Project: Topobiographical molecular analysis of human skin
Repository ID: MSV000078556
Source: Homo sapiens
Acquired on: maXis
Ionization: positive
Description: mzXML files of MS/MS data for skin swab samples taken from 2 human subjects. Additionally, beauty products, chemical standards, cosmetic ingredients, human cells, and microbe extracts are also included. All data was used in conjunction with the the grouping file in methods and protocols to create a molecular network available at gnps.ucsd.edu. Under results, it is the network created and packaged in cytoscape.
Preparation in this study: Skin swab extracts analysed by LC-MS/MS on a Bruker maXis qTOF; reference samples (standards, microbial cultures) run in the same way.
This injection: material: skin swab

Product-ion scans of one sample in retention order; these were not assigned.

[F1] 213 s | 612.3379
peak_mz        INTENSITY [%]
=============================
107.050        55
187.111        21
277.088        16
283.170        100
284.171        37
295.100        34
307.169        38
308.170        19
317.121        18
325.183        18
349.175        22
361.180        25
379.191        24
433.215        21

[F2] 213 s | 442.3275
peak_mz        INTENSITY [%]
=============================
103.075        100
129.090        59
131.070        22
133.087        40
147.101        74
173.118        70
177.112        47
191.130        23
233.081        43
233.152        19
279.176        41
400.105        32
425.275        53
426.276        34

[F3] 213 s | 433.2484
peak_mz        INTENSITY [%]
=============================
107.049        37
131.049        24
133.065        12
147.082        10
157.066        16
173.061        11
187.112        24
213.130        12
223.094        10
307.169        100
308.172        26
349.182        24
361.181        39
379.188        21

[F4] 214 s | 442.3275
peak_mz        INTENSITY [%]
=============================
102.068        38
103.072        57
129.093        100
131.107        40
133.085        38
145.062        38
147.100        98
170.074        40
173.072        40
189.106        40
194.079        42
233.076        75
239.091        65
425.272        55

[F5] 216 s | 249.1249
peak_mz        INTENSITY [%]
=============================
111.014        81
135.111        93
159.083        84
167.036        87
190.089        90
193.099        90
198.063        93
202.108        84
204.097        100
220.094        81
224.070        93
233.158        87
243.886        90
247.069        84

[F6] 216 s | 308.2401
peak_mz        INTENSITY [%]
=============================
105.068        49
122.062        60
122.107        55
123.047        49
123.065        87
132.098        68
135.010        49
136.078        100
140.119        49
148.074        49
204.148        51
251.099        77
290.212        81
293.181        57

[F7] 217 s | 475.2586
peak_mz        INTENSITY [%]
=============================
120.998        9
137.058        10
151.075        10
155.109        8
156.091        8
202.065        8
227.125        16
228.128        9
249.108        100
249.143        12
263.167        10
296.164        9
372.144        9
404.970        11

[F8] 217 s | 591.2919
peak_mz        INTENSITY [%]
=============================
105.068        10
233.100        9
235.114        10
249.113        10
251.131        11
351.194        9
363.176        15
365.134        100
365.189        15
366.140        25
367.141        12
367.211        10
424.498        11
440.288        10

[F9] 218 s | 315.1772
peak_mz        INTENSITY [%]
=============================
105.034        25
133.062        13
149.059        100
150.061        12
191.103        11
199.068        10
211.075        14
235.071        11
237.087        16
253.080        16
277.124        19
278.118        10
295.131        10
296.130        9

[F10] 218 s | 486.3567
peak_mz        INTENSITY [%]
=============================
103.073        48
129.093        43
130.098        35
133.089        33
141.114        37
147.102        100
173.114        54
191.130        73
249.112        76
267.158        29
326.665        29
451.278        34
470.302        40
483.246        35

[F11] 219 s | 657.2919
peak_mz        INTENSITY [%]
=============================
105.069        11
124.053        10
153.053        14
181.050        100
182.053        14
199.064        12
241.072        11
283.083        14
297.152        9
321.143        11
325.157        9
343.105        21
344.100        15
557.350        9

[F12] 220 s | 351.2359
peak_mz        INTENSITY [%]
=============================
123.082        27
135.040        27
155.106        52
156.109        27
181.127        26
183.144        35
195.050        26
212.088        26
226.116        26
235.095        29
271.145        40
348.720        27
349.167        57
349.199        100

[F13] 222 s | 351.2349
peak_mz        INTENSITY [%]
=============================
91.060         31
109.064        26
115.885        24
121.101        27
135.079        27
155.102        24
172.108        27
179.007        29
244.091        24
263.092        28
264.097        29
273.087        26
334.150        24
349.196        100

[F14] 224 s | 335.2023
peak_mz        INTENSITY [%]
=============================
105.036        100
106.037        64
107.082        44
131.086        54
141.091        41
149.058        54
157.099        37
185.113        37
196.098        42
257.064        39
259.176        42
286.096        39
288.853        39
306.195        46

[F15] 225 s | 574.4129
peak_mz        INTENSITY [%]
=============================
133.087        24
147.101        43
175.094        23
177.113        20
222.148        18
235.172        20
261.105        18
338.112        18
365.135        100
366.140        27
555.296        20
557.348        35
558.348        18
559.355        19

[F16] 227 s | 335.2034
peak_mz        INTENSITY [%]
=============================
119.089        43
149.060        100
150.064        76
151.106        43
183.101        37
199.187        34
207.145        70
214.169        39
225.106        34
235.165        54
249.040        42
277.097        37
298.160        39
315.171        36

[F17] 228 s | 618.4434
peak_mz        INTENSITY [%]
=============================
129.092        91
137.132        63
144.063        63
147.099        95
149.065        72
173.115        77
191.129        100
235.156        88
306.189        63
317.182        65
469.731        70
520.320        81
568.938        65
602.384        79

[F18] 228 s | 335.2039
peak_mz        INTENSITY [%]
=============================
105.033        70
106.039        100
139.111        60
149.059        96
150.059        68
151.062        98
164.045        51
173.053        53
201.131        51
215.098        51
217.206        53
275.134        55
333.168        66
333.199        77

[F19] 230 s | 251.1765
peak_mz        INTENSITY [%]
=============================
117.091        68
121.098        63
122.908        66
133.099        61
137.132        61
160.991        100
177.126        68
187.156        66
190.089        66
213.099        66
221.068        63
235.136        68
244.104        63
249.143        74

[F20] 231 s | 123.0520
peak_mz        INTENSITY [%]
=============================
96.980         16
104.007        16
105.033        100
106.038        14

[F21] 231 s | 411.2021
peak_mz        INTENSITY [%]
=============================
105.034        4
160.990        6
179.002        4
214.073        3
217.084        100
218.086        15
219.094        4
223.081        21
232.086        4
287.050        3
305.058        3
311.123        12
312.126        3
409.254        3

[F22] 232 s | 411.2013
peak_mz        INTENSITY [%]
=============================
145.098        8
149.098        9
209.075        10
217.083        100
218.091        20
236.097        9
273.135        8
275.105        9
351.139        11
357.244        9
359.210        13
397.280        8
409.217        13
409.260        17

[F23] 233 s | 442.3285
peak_mz        INTENSITY [%]
=============================
99.049         18
103.076        60
117.094        16
124.998        18
145.065        16
147.101        100
175.137        16
183.138        19
191.130        25
209.047        18
233.082        22
251.160        35
345.161        19
427.112        17

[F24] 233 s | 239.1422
peak_mz        INTENSITY [%]
=============================
83.082         3
93.069         3
99.085         3
105.034        46
105.071        3
106.035        8
121.101        3
125.062        3
147.112        2
160.986        3
163.076        100
163.107        2
164.078        16
195.979        2

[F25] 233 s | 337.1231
peak_mz        INTENSITY [%]
=============================
138.100        60
179.013        57
197.110        55
211.168        52
218.098        60
222.976        55
243.104        67
279.063        52
283.716        60
303.152        81
310.816        64
314.109        55
335.187        64
335.219        100

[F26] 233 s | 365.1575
peak_mz        INTENSITY [%]
=============================
97.066         39
111.079        46
118.080        41
123.043        43
189.166        46
201.060        39
207.102        43
213.065        52
223.101        39
234.078        41
243.098        41
244.088        48
350.263        44
363.186        100

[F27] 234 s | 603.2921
peak_mz        INTENSITY [%]
=============================
134.069        11
175.995        6
212.157        6
216.088        6
220.102        6
261.114        18
262.118        14
271.171        6
281.080        8
288.103        7
338.211        6
365.135        100
366.138        52
367.143        13

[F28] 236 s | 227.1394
peak_mz        INTENSITY [%]
=============================
105.033        36
109.098        38
137.095        24
141.091        24
147.112        26
149.060        100
150.061        27
153.093        25
154.086        24
155.105        28
181.078        25
207.139        42
209.151        49
220.105        25

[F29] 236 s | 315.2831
peak_mz        INTENSITY [%]
=============================
95.088         4
105.034        22
106.037        8
149.060        41
150.063        6
159.147        4
195.180        4
212.202        100
213.203        23
219.121        5
281.070        4
281.180        4
295.190        6
297.106        4

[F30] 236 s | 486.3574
peak_mz        INTENSITY [%]
=============================
103.076        100
147.104        71
149.138        30
186.007        44
189.095        30
197.113        30
231.019        28
235.147        37
263.260        29
266.087        28
283.157        50
309.104        31
469.243        29
471.163        29
